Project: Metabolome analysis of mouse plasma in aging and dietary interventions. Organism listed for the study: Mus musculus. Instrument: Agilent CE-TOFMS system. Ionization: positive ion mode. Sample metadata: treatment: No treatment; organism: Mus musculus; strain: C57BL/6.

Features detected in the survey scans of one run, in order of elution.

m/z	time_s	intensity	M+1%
67.332	2044	2.7e3	-
66.230	2045	8.6e3	-
65.902	2046	1.0e4	-
68.020	2046	4.3e3	-
66.582	2047	4.7e3	-
297.239	2047	2.9e3	-
67.276	2047	2.8e3	-
87.080	2048	3.0e3	-
135.002	2049	6.0e3	-
66.549	2050	5.0e3	-
66.935	2050	3.4e3	-
55.037	2051	1.1e4	-
377.329	2051	3.1e3	-
151.089	2051	4.0e3	-
66.813	2051	3.7e3	-
68.071	2055	2.7e3	-
165.063	2056	4.2e3	-
107.073	2057	3.6e3	-
182.033	2057	2.8e3	-
116.996	2059	5.0e3	-
66.691	2059	4.2e3	-
66.832	2060	3.6e3	-
67.025	2060	3.2e3	-
67.002	2061	3.3e3	-
83.149	2061	2.7e3	-
385.291	2062	2.7e3	-
116.986	2063	4.6e3	-
66.879	2063	3.4e3	-
369.301	2063	4.8e3	-
107.073	2063	3.9e3	-
425.213	2064	6.5e3	-
165.059	2065	3.7e3	-
66.333	2066	6.6e3	-
69.000	2067	4.6e3	-
125.039	2067	3.0e3	-
67.361	2067	2.6e3	-
67.313	2068	2.8e3	-
65.949	2069	9.4e3	-
66.253	2069	8.1e3	-
311.254	2071	5.2e3	-
297.239	2071	2.9e3	-
65.790	2072	1.3e4	-
65.902	2073	1.1e4	-
66.667	2073	4.2e3	-
151.089	2073	4.1e3	-
93.051	2074	2.7e3	-
69.000	2075	4.8e3	-
377.329	2075	3.5e3	-
107.069	2075	4.2e3	-
68.018	2076	4.0e3	-
425.220	2077	6.3e3	-
64.017	2077	4.2e3	-
165.063	2077	4.5e3	-
162.991	2080	5.1e3	-
84.959	2080	2.8e3	-
67.323	2081	2.8e3	-
151.089	2083	3.8e3	-
66.230	2083	8.3e3	-
425.213	2083	6.9e3	-
425.219	2084	6.7e3	-
66.582	2085	4.7e3	-
84.962	2086	3.2e3	-
297.239	2087	2.8e3	-
67.026	2088	3.2e3	-
116.986	2089	5.7e3	-
67.162	2089	3.6e3	-
66.691	2090	4.3e3	-
297.246	2090	2.7e3	-
107.073	2091	3.9e3	-
66.300	2091	7.1e3	-
182.033	2096	2.9e3	-
165.063	2097	4.6e3	-
162.991	2097	4.5e3	-
297.239	2098	2.7e3	-
66.451	2099	5.9e3	-
55.037	2100	1.0e4	-
68.017	2101	4.0e3	-
66.766	2101	3.8e3	-
83.149	2101	2.8e3	-
65.935	2101	9.8e3	-
68.067	2103	2.8e3	-
162.995	2103	3.4e3	-
66.992	2105	3.3e3	-
66.024	2106	8.7e3	-
182.038	2106	2.7e3	-
68.022	2108	4.3e3	-
151.095	2109	4.2e3	-
151.089	2110	4.1e3	-
107.069	2110	4.1e3	-
377.329	2110	3.5e3	-
66.728	2111	4.1e3	-
162.995	2114	4.0e3	-
153.030	2115	6.9e3	-
134.997	2115	6.1e3	-
165.063	2115	4.4e3	-
66.903	2115	3.6e3	-
116.996	2116	5.6e3	-
162.990	2116	4.4e3	-
66.230	2117	8.2e3	-
97.171	2117	4.0e3	-
